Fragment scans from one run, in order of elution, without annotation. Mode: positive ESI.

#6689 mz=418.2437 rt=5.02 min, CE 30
Big peaks, > 30 % | 59.061, 74.096, 88.112, 133.076, 162.068, 304.964

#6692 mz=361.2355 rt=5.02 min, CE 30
Big peaks, > 30 % | 59.060, 361.235
Mid-size peaks, 10–30 % | 88.112, 97.064, 113.050, 166.213, 176.188, 254.975, 258.864

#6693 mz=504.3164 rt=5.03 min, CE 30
Big peaks, > 30 % | 88.112, 102.127, 161.663, 162.266, 196.392, 220.838

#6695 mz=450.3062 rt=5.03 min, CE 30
Big peaks, > 30 % | 59.061, 60.081, 88.112, 99.044
Mid-size peaks, 10–30 % | 97.064, 101.060, 427.667, 444.331

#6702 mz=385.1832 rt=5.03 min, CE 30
Big peaks, > 30 % | 61.918, 88.112, 97.065, 98.912, 109.065

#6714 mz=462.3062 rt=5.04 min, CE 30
Big peaks, > 30 % | 59.060, 88.112, 99.045, 102.128, 135.830, 135.923, 288.946

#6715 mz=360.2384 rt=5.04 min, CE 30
Big peaks, > 30 % | 88.112, 360.233
Mid-size peaks, 10–30 % | 74.096, 78.081, 99.045, 122.847, 136.178, 155.902, 224.996

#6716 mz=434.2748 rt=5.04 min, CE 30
Big peaks, > 30 % | 59.060, 74.096, 88.112, 97.064, 101.061, 150.139, 171.117, 174.897, 214.998, 221.199

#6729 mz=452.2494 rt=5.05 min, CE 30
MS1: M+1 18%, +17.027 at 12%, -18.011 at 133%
Big peaks, > 30 % | 89.060, 93.874, 99.045, 133.085, 284.059, 337.158

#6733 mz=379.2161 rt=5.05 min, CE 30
Big peaks, > 30 % | 51.658, 52.536, 54.170, 70.897, 77.443, 189.130, 221.461, 274.660, 292.911

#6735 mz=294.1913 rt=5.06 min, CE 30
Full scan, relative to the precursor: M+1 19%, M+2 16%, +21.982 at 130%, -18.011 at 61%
Big peaks, > 30 % | 52.334, 54.235, 58.384, 70.521, 70.847, 94.626

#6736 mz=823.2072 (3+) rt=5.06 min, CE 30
Big peaks, > 30 % | 184.073, 823.219
Mid-size peaks, 10–30 % | 184.170, 202.108, 284.185, 285.182, 375.765, 385.270, 476.320, 617.907, 618.408, 759.497, 868.561, 1143.225, 1143.728, 1151.733
Small peaks, ≤ 10 % | 185.077, 567.360

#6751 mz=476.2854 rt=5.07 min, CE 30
Big peaks, > 30 % | 59.060, 88.112, 97.032, 97.065, 102.128, 113.060, 306.844

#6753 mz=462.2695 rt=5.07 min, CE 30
Big peaks, > 30 % | 59.060, 88.112, 101.059, 102.128

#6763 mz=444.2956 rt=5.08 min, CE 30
Big peaks, > 30 % | 67.005, 74.096, 88.112, 102.128

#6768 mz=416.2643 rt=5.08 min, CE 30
Big peaks, > 30 % | 54.041, 74.097, 88.112, 119.086, 189.850, 338.137, 340.328

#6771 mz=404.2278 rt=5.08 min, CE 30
Big peaks, > 30 % | 59.060, 88.112, 99.044, 354.699
Mid-size peaks, 10–30 % | 58.972, 67.012

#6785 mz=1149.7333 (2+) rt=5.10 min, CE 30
Big peaks, > 30 % | 216.124, 1149.738
Mid-size peaks, 10–30 % | 166.159, 202.107, 284.186, 285.183, 298.201, 367.258, 385.269, 485.284, 499.302, 760.002, 1151.235
Small peaks, ≤ 10 % | 942.118, 1043.155, 1043.663, 1548.915, 1719.071

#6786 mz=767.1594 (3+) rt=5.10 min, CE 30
Big peaks, > 30 % | 184.073, 216.123, 767.159
Mid-size peaks, 10–30 % | 202.107, 533.332, 696.122
Small peaks, ≤ 10 % | 166.159, 284.186, 485.289, 533.836, 617.912, 628.762, 695.452, 695.790, 868.554, 1001.144, 1058.147, 1058.650

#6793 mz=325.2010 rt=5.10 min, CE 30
Big peaks, > 30 % | 61.116, 70.421, 70.899, 140.589, 171.480

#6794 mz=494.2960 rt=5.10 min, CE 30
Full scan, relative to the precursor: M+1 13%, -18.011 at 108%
Big peaks, > 30 % | 59.060, 97.065, 102.092, 113.852, 151.961, 202.108, 248.784, 285.186, 481.275

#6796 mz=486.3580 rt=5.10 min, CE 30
Big peaks, > 30 % | 88.112, 148.001, 180.160, 331.251

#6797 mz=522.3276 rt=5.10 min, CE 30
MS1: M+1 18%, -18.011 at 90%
Big peaks, > 30 % | 58.898, 88.112, 97.065, 99.044, 208.201, 416.061, 452.424

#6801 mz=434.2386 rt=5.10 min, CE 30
Big peaks, > 30 % | 74.096, 88.112, 149.023
Mid-size peaks, 10–30 % | 199.095

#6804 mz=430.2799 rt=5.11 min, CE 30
Big peaks, > 30 % | 88.112, 189.130, 248.814, 353.010, 383.221

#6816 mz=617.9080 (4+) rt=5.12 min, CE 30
Big peaks, > 30 % | 202.108, 617.907
Mid-size peaks, 10–30 % | 284.189, 334.728, 335.227, 375.767, 385.268, 476.321, 476.818, 485.290, 506.666, 506.998, 507.336, 585.375, 718.466, 762.482, 868.549, 1387.317

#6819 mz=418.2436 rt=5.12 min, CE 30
Big peaks, > 30 % | 59.060, 88.112, 97.064, 120.081, 180.102

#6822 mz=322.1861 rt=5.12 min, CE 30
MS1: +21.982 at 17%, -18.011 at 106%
Big peaks, > 30 % | 57.034, 66.129, 88.591, 148.847, 188.423, 234.969

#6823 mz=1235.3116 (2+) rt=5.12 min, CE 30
Big peaks, > 30 % | 1235.318
Mid-size peaks, 10–30 % | 184.169, 202.109, 285.182, 385.269, 467.348, 1043.175, 1084.214, 1084.705, 2002.264
Small peaks, ≤ 10 % | 284.186, 367.257, 468.353, 668.448, 759.997, 942.629, 1719.113, 2003.235

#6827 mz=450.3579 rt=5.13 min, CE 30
Big peaks, > 30 % | 59.060, 60.081, 88.112, 99.044
Mid-size peaks, 10–30 % | 90.929, 164.996

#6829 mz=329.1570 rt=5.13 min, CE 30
Big peaks, > 30 % | 50.845, 52.570, 55.269, 57.648, 80.133, 109.187, 119.874, 123.041

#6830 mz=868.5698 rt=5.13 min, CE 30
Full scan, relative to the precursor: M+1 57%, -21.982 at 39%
Big peaks, > 30 % | 184.073
Small peaks, ≤ 10 % | 184.052, 252.992, 353.777, 685.486, 796.561, 868.570

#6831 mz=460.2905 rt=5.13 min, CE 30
Big peaks, > 30 % | 88.112, 102.127, 119.086, 138.083, 202.109, 254.727

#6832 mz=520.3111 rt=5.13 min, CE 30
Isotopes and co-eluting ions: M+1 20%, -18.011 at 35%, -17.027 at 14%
Big peaks, > 30 % | 88.112, 102.128, 216.776, 255.915, 492.256

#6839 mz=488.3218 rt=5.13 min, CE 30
Big peaks, > 30 % | 88.112
Mid-size peaks, 10–30 % | 52.900, 102.128, 124.965

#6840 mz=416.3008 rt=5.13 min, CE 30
Big peaks, > 30 % | 59.060, 88.112
Mid-size peaks, 10–30 % | 68.067, 336.911

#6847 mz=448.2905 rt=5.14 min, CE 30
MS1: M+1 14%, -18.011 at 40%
Big peaks, > 30 % | 88.112
Mid-size peaks, 10–30 % | 59.060, 99.044, 113.826, 120.552, 128.174, 151.484

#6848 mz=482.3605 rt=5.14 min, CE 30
Big peaks, > 30 % | 75.044, 88.112, 89.059, 133.086, 144.029, 282.766, 283.177

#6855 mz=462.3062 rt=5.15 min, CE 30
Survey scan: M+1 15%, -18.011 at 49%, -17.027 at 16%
Big peaks, > 30 % | 59.060, 88.112, 102.127, 247.768, 368.227
Mid-size peaks, 10–30 % | 63.892, 77.987, 180.195, 194.975

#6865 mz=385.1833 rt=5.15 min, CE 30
Big peaks, > 30 % | 70.083, 88.112, 97.065, 199.899, 236.210

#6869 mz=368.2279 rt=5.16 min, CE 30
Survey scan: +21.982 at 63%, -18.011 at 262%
Big peaks, > 30 % | 88.112, 89.941, 220.924, 259.911

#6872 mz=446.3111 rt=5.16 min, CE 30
Big peaks, > 30 % | 88.112
Mid-size peaks, 10–30 % | 51.542, 132.341, 195.257, 270.727

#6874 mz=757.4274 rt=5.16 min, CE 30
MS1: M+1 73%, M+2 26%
Big peaks, > 30 % | 184.073
Mid-size peaks, 10–30 % | 119.086
Small peaks, ≤ 10 % | 144.192, 645.833

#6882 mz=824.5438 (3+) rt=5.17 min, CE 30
Big peaks, > 30 % | 184.073
Mid-size peaks, 10–30 % | 824.536
Small peaks, ≤ 10 % | 184.170, 185.077, 202.108, 385.272, 476.820, 485.286, 618.405, 618.911, 778.497, 790.533, 1002.146, 1143.732

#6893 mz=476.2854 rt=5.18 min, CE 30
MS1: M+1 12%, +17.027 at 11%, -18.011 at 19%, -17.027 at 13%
Big peaks, > 30 % | 71.929, 74.097, 88.112, 102.127

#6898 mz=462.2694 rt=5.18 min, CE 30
Big peaks, > 30 % | 88.112, 127.946, 179.103, 402.326

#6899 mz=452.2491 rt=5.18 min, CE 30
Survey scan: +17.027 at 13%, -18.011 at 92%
Big peaks, > 30 % | 70.928, 70.940, 73.945, 88.112, 89.060, 95.037, 133.086, 159.197, 185.822, 187.235

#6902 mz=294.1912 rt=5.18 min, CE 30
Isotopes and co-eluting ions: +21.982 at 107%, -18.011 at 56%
Big peaks, > 30 % | 77.026, 106.038, 136.881, 228.768, 264.965

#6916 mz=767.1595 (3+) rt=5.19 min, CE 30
Big peaks, > 30 % | 216.123, 767.161
Mid-size peaks, 10–30 % | 184.074, 202.107, 285.183, 485.285, 533.331
Small peaks, ≤ 10 % | 166.159, 284.185, 476.317, 617.910, 695.454, 695.786, 868.550, 1001.643, 1058.156, 1058.655, 1059.155

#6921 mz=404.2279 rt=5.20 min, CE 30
Big peaks, > 30 % | 88.112
Mid-size peaks, 10–30 % | 54.635, 65.561, 103.646, 104.646

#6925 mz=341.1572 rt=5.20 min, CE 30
Big peaks, > 30 % | 66.293, 91.368, 95.984, 103.625, 106.478, 114.222, 172.242, 189.636, 341.157

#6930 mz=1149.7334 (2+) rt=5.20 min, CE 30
Big peaks, > 30 % | 216.123, 1149.738
Mid-size peaks, 10–30 % | 166.159, 184.170, 202.107, 285.182, 298.200, 385.270, 499.302, 2002.287
Small peaks, ≤ 10 % | 284.185, 485.286, 668.449, 768.464, 782.480, 999.641, 1832.118, 2116.295

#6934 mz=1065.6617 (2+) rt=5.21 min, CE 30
Big peaks, > 30 % | 216.123, 1065.662
Mid-size peaks, 10–30 % | 166.159, 202.108, 217.127, 285.181, 298.200, 367.261, 485.287, 499.303, 568.362, 581.379, 675.426, 782.487, 816.516, 958.604, 1832.130, 1833.126

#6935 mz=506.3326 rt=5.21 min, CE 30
Big peaks, > 30 % | 59.061, 88.112, 133.850, 316.982
Mid-size peaks, 10–30 % | 100.100, 102.044, 186.113

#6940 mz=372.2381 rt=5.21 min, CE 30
Big peaks, > 30 % | 88.112, 102.128, 129.055
Mid-size peaks, 10–30 % | 65.138, 81.711, 184.259, 195.515

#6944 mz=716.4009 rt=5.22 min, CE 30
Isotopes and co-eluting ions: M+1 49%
Big peaks, > 30 % | 119.085
Small peaks, ≤ 10 % | 81.033, 111.044, 120.089, 129.055, 133.065, 177.113, 184.075, 303.182, 675.815

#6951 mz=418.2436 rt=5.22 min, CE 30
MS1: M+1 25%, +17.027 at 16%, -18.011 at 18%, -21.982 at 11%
Big peaks, > 30 % | 59.060, 74.096, 88.112, 92.013, 211.161, 214.801

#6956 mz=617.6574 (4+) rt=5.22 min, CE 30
Big peaks, > 30 % | 334.728, 617.655
Mid-size peaks, 10–30 % | 184.074, 202.108, 284.684, 335.229, 375.770, 476.322, 476.819, 485.287, 506.670, 506.999, 507.335, 592.891, 717.953, 859.546, 860.047, 869.556

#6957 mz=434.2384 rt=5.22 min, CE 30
Big peaks, > 30 % | 74.096, 88.112, 94.941, 113.060, 137.878, 149.024, 201.139

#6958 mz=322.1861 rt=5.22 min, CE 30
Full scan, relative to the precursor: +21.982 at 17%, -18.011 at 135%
Big peaks, > 30 % | 50.470, 99.601, 162.021, 223.296, 245.114, 254.866

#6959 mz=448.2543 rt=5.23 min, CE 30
Big peaks, > 30 % | 88.112
Mid-size peaks, 10–30 % | 59.060, 99.043, 113.059

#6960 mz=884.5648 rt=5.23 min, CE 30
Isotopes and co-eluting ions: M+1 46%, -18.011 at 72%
Big peaks, > 30 % | 184.073
Small peaks, ≤ 10 % | 125.000, 137.854, 337.728, 339.412, 353.942, 884.571

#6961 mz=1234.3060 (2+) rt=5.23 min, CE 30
Big peaks, > 30 % | 184.169, 385.270, 1234.312
Mid-size peaks, 10–30 % | 202.107, 284.186, 285.182, 302.195, 367.260, 467.349, 658.945, 668.450, 1042.674, 1084.226, 1719.108, 2001.269, 2002.235, 2284.533, 2285.492

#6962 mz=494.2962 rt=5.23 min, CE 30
Big peaks, > 30 % | 61.953, 96.892, 105.935, 123.117, 202.106, 334.813, 375.681, 380.113

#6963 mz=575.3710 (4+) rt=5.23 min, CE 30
Big peaks, > 30 % | 202.107, 216.124, 284.684, 334.728, 485.287, 575.373
Mid-size peaks, 10–30 % | 284.186, 285.184, 391.744, 426.272, 521.845, 544.676, 567.368, 585.371, 699.404, 705.771, 706.113, 717.959

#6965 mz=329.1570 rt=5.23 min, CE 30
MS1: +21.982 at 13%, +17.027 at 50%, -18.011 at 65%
Big peaks, > 30 % | 59.060, 81.952, 88.049, 94.887, 169.905, 329.157

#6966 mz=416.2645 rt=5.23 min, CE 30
Big peaks, > 30 % | 60.024, 88.112, 102.127, 132.102, 307.053, 311.295

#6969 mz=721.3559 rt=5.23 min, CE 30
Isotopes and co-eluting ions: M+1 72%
Big peaks, > 30 % | 721.357
Small peaks, ≤ 10 % | 132.924, 159.152, 377.908, 611.977

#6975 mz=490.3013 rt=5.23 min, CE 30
Big peaks, > 30 % | 88.112, 100.112, 101.060, 336.333
Mid-size peaks, 10–30 % | 129.900, 256.044, 356.709

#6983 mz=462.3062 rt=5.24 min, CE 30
Big peaks, > 30 % | 72.407, 88.112, 99.043, 102.128, 109.718, 252.394

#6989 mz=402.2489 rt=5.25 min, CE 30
Big peaks, > 30 % | 59.061, 73.987, 74.096, 88.112, 102.128, 169.086, 321.084

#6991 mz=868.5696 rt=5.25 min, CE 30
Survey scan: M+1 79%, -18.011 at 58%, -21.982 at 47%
Big peaks, > 30 % | 184.073
Small peaks, ≤ 10 % | 104.106, 125.000, 184.052, 185.077, 202.111, 216.123, 868.563

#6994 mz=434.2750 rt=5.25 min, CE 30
Big peaks, > 30 % | 88.112, 97.065, 246.157, 259.014

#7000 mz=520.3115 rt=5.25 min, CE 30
Big peaks, > 30 % | 88.112, 102.127, 105.946, 248.797, 420.298

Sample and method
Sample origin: Caenorhabditis elegans
Instrument: Thermo Orbitrap ID-X Tribrid
Genotype: osm-8(dr170) mutant
Material: whole worms (day 1 adults)
Time: day 1 adult
Medium: NGM plates with OP50, 51 mM NaCl
Method: positive mode lipidomics, C18
Sample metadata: sample source: C.Elegans tissue
Title: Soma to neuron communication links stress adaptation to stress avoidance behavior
